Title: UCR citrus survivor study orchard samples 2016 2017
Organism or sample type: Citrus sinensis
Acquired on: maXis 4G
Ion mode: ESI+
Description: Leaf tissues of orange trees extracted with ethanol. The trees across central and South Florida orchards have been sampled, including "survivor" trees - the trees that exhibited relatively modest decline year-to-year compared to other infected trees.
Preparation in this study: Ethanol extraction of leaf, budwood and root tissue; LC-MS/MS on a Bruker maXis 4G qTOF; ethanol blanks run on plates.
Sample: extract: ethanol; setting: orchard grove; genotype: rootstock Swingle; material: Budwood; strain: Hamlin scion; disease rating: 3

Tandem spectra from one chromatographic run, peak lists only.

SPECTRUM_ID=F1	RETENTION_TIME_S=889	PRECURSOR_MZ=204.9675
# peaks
104.9882   181
114.9703   220
128.0589   157
134.9673   147
144.9930   166
146.9608   407
160.0359   201
165.0749   137
172.0320   313
173.0215   142
175.0355   137
180.9465   181
181.0291   176
181.9506   240
183.0311   264
188.8257   186
192.0422   999
193.7911   157
END

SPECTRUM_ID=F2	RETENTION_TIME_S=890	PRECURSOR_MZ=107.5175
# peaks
85.9558   132
86.0065   999
87.0029   162
95.0114   745
95.0293   162
96.0095   172
98.0143   177
100.0488   76
103.9975   177
END

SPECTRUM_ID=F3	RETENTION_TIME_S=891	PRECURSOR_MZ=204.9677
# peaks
74.9008   119
84.9613   170
125.0070   119
136.9510   109
144.0021   150
146.9612   146
163.9411   238
172.0270   309
179.0317   116
181.9538   173
183.0369   109
186.9530   520
188.8398   129
192.0396   999
193.1009   126
194.9446   105
199.9899   129
201.0626   109
END

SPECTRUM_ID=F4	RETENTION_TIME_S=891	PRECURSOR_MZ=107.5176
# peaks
84.0173   340
86.0066   999
88.9824   417
89.9540   351
95.0130   714
95.0326   373
97.0051   615
97.9486   318
104.0163   252
105.0169   483
END

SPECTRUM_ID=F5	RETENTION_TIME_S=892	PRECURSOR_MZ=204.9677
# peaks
114.9647   171
117.9338   171
128.0652   207
139.9867   202
155.9796   207
157.0529   176
160.0169   632
163.9372   352
168.9295   197
172.0271   424
181.9532   502
183.0504   347
185.0652   461
186.9621   305
192.0397   999
192.9828   171
200.9384   243
204.9669   357
END

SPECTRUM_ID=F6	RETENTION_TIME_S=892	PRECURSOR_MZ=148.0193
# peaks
78.9970   107
80.9947   93
88.9523   82
97.0087   153
117.0318   118
121.9672   196
122.0172   146
123.9625   617
124.9701   93
126.9729   275
130.0101   175
130.0899   96
130.9779   146
131.9729   89
132.0024   153
142.0340   168
144.9843   96
148.0196   999
END

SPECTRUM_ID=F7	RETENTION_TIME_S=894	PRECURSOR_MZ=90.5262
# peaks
77.9993   60
79.0183   57
87.0048   999
88.0229   167
END

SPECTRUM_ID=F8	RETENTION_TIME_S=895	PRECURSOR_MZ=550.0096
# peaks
115.9599   323
133.9704   223
247.9380   73
337.9479   44
431.7353   42
453.9457   63
470.9855   44
490.7799   49
525.9941   101
526.2610   51
526.4965   56
526.8376   48
526.8979   66
526.9908   999
527.4968   187
528.0051   112
538.5139   195
END

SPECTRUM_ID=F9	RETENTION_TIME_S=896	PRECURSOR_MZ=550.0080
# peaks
115.9599   181
133.9710   151
151.9814   57
175.9869   49
486.8257   44
526.0035   95
526.9310   85
526.9923   999
527.4960   295
528.0023   71
536.9731   44
537.9935   40
538.4971   135
539.0012   86
END

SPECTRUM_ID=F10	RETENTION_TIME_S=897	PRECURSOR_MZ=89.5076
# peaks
77.9980   70
87.0040   999
END

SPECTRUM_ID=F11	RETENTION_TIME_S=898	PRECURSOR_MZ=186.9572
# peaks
89.9195   81
90.9469   271
91.9490   106
105.9362   144
114.9700   81
117.9419   90
117.9786   228
118.9501   152
119.9758   223
128.9491   100
135.9432   225
136.9541   293
145.9328   111
153.9523   136
163.9404   470
175.9821   100
179.9580   90
181.9538   999
END

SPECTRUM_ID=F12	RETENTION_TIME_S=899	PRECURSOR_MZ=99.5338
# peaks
78.0002   89
86.0063   118
87.0039   999
88.0059   56
90.9479   276
95.0123   56
96.0102   349
97.0100   59
END

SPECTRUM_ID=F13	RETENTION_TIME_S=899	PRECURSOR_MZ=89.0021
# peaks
86.9436   134
87.0047   999
END

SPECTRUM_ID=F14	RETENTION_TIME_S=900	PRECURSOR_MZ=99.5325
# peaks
77.9979   68
86.0068   66
87.0048   999
88.0040   62
88.0219   63
90.9477   187
95.0103   138
96.0090   655
97.0093   68
END

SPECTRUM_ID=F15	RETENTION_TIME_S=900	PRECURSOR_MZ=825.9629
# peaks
130.8906   104
270.9320   114
281.9137   114
339.8927   189
374.9561   128
419.9229   128
467.9292   109
581.9384   246
583.9365   133
693.9444   237
714.0516   147
722.3643   118
741.3577   104
766.5625   114
769.0684   161
771.8362   114
778.9215   166
825.9586   999
END

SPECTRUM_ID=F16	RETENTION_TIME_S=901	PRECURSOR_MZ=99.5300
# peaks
86.0053   99
87.0046   999
88.0211   62
90.9473   94
95.0114   43
96.0094   846
END

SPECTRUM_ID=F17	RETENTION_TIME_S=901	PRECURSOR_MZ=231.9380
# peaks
147.0430   137
157.0637   81
168.9252   103
172.0413   87
172.9046   109
174.9769   140
175.0375   390
176.0429   156
178.9274   134
183.9509   109
185.0509   150
186.9352   122
199.9321   97
204.9487   100
211.9268   97
214.0561   91
226.9520   97
230.0890   999
END
